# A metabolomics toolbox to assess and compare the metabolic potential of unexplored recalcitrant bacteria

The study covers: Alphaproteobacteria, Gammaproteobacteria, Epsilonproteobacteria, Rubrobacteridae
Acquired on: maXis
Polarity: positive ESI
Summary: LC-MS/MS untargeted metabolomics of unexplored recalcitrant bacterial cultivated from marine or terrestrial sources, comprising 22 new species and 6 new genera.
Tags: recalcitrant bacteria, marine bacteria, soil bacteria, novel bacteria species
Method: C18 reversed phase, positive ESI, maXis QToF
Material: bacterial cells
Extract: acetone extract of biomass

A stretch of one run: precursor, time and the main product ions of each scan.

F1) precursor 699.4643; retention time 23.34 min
mz = np.array([699.4645, 697.5215, 226.9520, 665.9539, 665.4499, 362.9261, 90.9766, 697.4490, 666.4520, 667.9393, 697.9460, 664.4454, 634.4310, 664.9410, 667.4374, 634.9348, 430.9139, 158.9645])
relInt = np.array([100, 14, 4, 2, 2, 2, 2, 1, 1, 1, 1, 1, 1, 1, 1, 1, 1, 1])

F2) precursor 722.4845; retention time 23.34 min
mz = np.array([722.4847, 720.4659, 689.9524, 656.4443, 720.9720, 689.4518, 655.4377, 687.4650, 656.9474, 690.4565, 686.4550, 226.9518, 719.9540, 686.9563, 657.4497, 655.9406])
relInt = np.array([100, 4, 3, 3, 3, 3, 2, 2, 2, 2, 1, 1, 1, 1, 1, 1])

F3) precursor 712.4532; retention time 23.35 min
mz = np.array([678.4592, 678.9608, 679.4625, 677.4512, 677.9531, 679.9640, 709.9780, 710.4815])
relInt = np.array([100, 76, 31, 28, 21, 10, 5, 4])

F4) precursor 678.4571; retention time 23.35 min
mz = np.array([678.4587, 676.4424, 676.9445])
relInt = np.array([100, 1, 1])

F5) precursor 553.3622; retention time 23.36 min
mz = np.array([553.3632, 552.3911, 552.8923, 553.4445])
relInt = np.array([100, 3, 2, 1])

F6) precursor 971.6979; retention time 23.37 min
mz = np.array([971.6988, 90.9771, 430.9147, 689.4443, 226.9505, 362.9282])
relInt = np.array([100, 1, 1, 1, 1, 1])

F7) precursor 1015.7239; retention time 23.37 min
mz = np.array([1015.7249, 733.4698, 815.5475, 734.4747, 805.4886, 90.9767, 945.6852, 226.9516])
relInt = np.array([100, 1, 1, 1, 1, 1, 1, 1])

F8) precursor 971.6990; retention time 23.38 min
mz = np.array([971.6990, 689.4423])
relInt = np.array([100, 1])

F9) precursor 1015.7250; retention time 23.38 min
mz = np.array([1015.7266, 733.4708, 815.5487, 734.4730, 805.4916, 816.5521])
relInt = np.array([100, 2, 1, 1, 1, 1])

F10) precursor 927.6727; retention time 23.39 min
mz = np.array([927.6736, 645.4150])
relInt = np.array([100, 1])

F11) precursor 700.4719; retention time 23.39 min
mz = np.array([700.4724, 226.9512, 90.9767, 362.9253, 698.4569, 698.9609, 698.5261, 633.4250, 430.9148, 158.9644, 294.9383, 634.4310, 309.2785])
relInt = np.array([100, 3, 2, 2, 1, 1, 1, 1, 1, 1, 1, 1, 1])

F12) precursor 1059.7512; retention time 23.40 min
mz = np.array([1059.7516, 777.4950, 859.5721, 860.5773, 778.4985, 849.5159, 989.7060, 927.6733])
relInt = np.array([100, 3, 2, 1, 1, 1, 1, 1])

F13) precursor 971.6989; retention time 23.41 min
mz = np.array([971.6998, 689.4435, 771.5219, 761.4659])
relInt = np.array([100, 1, 1, 1])

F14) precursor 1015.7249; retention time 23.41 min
mz = np.array([1015.7259, 733.4697, 815.5482, 805.4893, 734.4734, 816.5502])
relInt = np.array([100, 1, 1, 1, 1, 1])

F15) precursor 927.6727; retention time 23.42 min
mz = np.array([927.6754, 645.4190])
relInt = np.array([100, 1])

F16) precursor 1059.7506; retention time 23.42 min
mz = np.array([1059.7528, 777.4951, 859.5746, 778.4985, 860.5795, 849.5178, 577.3195, 863.5336])
relInt = np.array([100, 3, 2, 1, 1, 1, 1, 1])

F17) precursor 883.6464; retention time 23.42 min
mz = np.array([883.6476, 601.3933])
relInt = np.array([100, 1])

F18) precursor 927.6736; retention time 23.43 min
mz = np.array([927.6733, 645.4167])
relInt = np.array([100, 1])

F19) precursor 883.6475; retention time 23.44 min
mz = np.array([883.6477])
relInt = np.array([100])

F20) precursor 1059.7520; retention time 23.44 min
mz = np.array([1059.7512, 777.4948, 859.5735, 860.5762, 778.4976, 849.5164, 863.5318])
relInt = np.array([100, 2, 2, 1, 1, 1, 1])

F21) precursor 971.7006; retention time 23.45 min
mz = np.array([971.6985, 689.4433, 761.4629, 771.5212])
relInt = np.array([100, 1, 1, 1])

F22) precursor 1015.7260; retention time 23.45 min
mz = np.array([1015.7236, 733.4702, 815.5452, 734.4752, 805.4902, 90.9764])
relInt = np.array([100, 2, 1, 1, 1, 1])

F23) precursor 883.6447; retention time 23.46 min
mz = np.array([883.6459])
relInt = np.array([100])

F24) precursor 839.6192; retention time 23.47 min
mz = np.array([839.6207, 226.9516, 362.9267, 90.9770, 430.9124])
relInt = np.array([100, 1, 1, 1, 1])

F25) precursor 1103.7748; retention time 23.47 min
mz = np.array([1103.7782, 821.5225, 903.5997, 904.6028, 822.5269, 893.5439, 621.3471, 1101.7378])
relInt = np.array([100, 4, 4, 2, 2, 1, 1, 1])

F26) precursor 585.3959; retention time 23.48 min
mz = np.array([585.3970])
relInt = np.array([100])

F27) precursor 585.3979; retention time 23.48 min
mz = np.array([585.3970])
relInt = np.array([100])

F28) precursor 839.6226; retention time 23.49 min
mz = np.array([839.6212, 226.9511, 90.9765, 362.9268, 430.9123])
relInt = np.array([100, 1, 1, 1, 1])

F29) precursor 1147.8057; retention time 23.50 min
mz = np.array([1147.8041, 865.5476, 947.6266, 866.5503, 948.6303, 665.3723, 937.5670, 226.9522, 158.9645, 949.6316, 867.5544, 821.5206])
relInt = np.array([100, 5, 4, 3, 2, 1, 1, 1, 1, 1, 1, 1])

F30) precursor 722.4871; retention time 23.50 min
mz = np.array([722.4863, 585.3989, 585.8992, 720.9722, 720.4777, 586.4012, 226.9517, 655.4371])
relInt = np.array([100, 3, 2, 1, 1, 1, 1, 1])

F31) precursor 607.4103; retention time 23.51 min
mz = np.array([607.4092, 265.9631, 575.3776, 226.9519])
relInt = np.array([100, 1, 1, 1])

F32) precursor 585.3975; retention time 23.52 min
mz = np.array([585.3966])
relInt = np.array([100])

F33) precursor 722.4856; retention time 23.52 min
mz = np.array([722.4846, 585.3960, 585.8965, 720.4698, 656.4433, 720.9744, 586.3984])
relInt = np.array([100, 2, 1, 1, 1, 1, 1])

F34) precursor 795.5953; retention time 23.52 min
mz = np.array([795.5942, 226.9515])
relInt = np.array([100, 1])

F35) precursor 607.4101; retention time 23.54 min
mz = np.array([607.4100, 265.9635, 575.3754])
relInt = np.array([100, 1, 1])

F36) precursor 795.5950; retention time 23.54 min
mz = np.array([795.5948, 226.9525, 607.4099])
relInt = np.array([100, 1, 1])

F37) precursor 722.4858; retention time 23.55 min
mz = np.array([722.4848, 720.9717, 656.4479, 720.4728, 687.4605, 656.9481, 657.4473, 226.9500])
relInt = np.array([100, 1, 1, 1, 1, 1, 1, 1])

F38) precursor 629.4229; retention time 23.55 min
mz = np.array([629.4229, 598.4002, 594.4025, 594.9024, 598.9031])
relInt = np.array([100, 1, 1, 1, 1])

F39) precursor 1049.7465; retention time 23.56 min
mz = np.array([1049.7466, 769.5058, 770.5103, 1047.7292, 841.5283])
relInt = np.array([100, 3, 1, 1, 1])

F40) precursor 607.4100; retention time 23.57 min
mz = np.array([607.4102, 575.3753, 265.9624, 575.8801])
relInt = np.array([100, 1, 1, 1])

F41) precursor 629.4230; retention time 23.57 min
mz = np.array([629.4230])
relInt = np.array([100])

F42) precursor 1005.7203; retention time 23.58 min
mz = np.array([1005.7200, 725.4802, 1003.7039, 726.4812, 797.4994])
relInt = np.array([100, 1, 1, 1, 1])

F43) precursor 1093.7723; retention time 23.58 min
mz = np.array([1093.7732, 813.5331, 814.5359, 885.5536, 899.5687, 1091.7600, 995.6637, 815.5402, 886.5562, 769.5092, 533.2931])
relInt = np.array([100, 6, 3, 1, 1, 1, 1, 1, 1, 1, 1])

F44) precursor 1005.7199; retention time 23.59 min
mz = np.array([1005.7200, 725.4792, 797.5006, 1003.7056])
relInt = np.array([100, 1, 1, 1])

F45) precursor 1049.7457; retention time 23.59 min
mz = np.array([1049.7462, 769.5066, 770.5105, 841.5277, 842.5292])
relInt = np.array([100, 3, 1, 1, 1])

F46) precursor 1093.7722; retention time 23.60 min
mz = np.array([1093.7726, 813.5322, 814.5364, 885.5536, 815.5411, 899.5695, 769.5070, 886.5558, 995.6669, 533.2925])
relInt = np.array([100, 6, 3, 1, 1, 1, 1, 1, 1, 1])

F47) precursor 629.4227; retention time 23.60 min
mz = np.array([629.4225])
relInt = np.array([100])

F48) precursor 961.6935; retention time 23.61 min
mz = np.array([961.6939, 681.4523])
relInt = np.array([100, 1])

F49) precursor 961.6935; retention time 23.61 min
mz = np.array([961.6943, 681.4550])
relInt = np.array([100, 1])

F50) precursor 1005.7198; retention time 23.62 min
mz = np.array([1005.7199, 725.4808, 797.4997, 726.4828])
relInt = np.array([100, 1, 1, 1])

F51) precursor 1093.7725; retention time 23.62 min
mz = np.array([1093.7722, 813.5339, 814.5359, 885.5536, 815.5396, 995.6629, 886.5560, 899.5709, 769.5056, 533.2928])
relInt = np.array([100, 6, 2, 1, 1, 1, 1, 1, 1, 1])
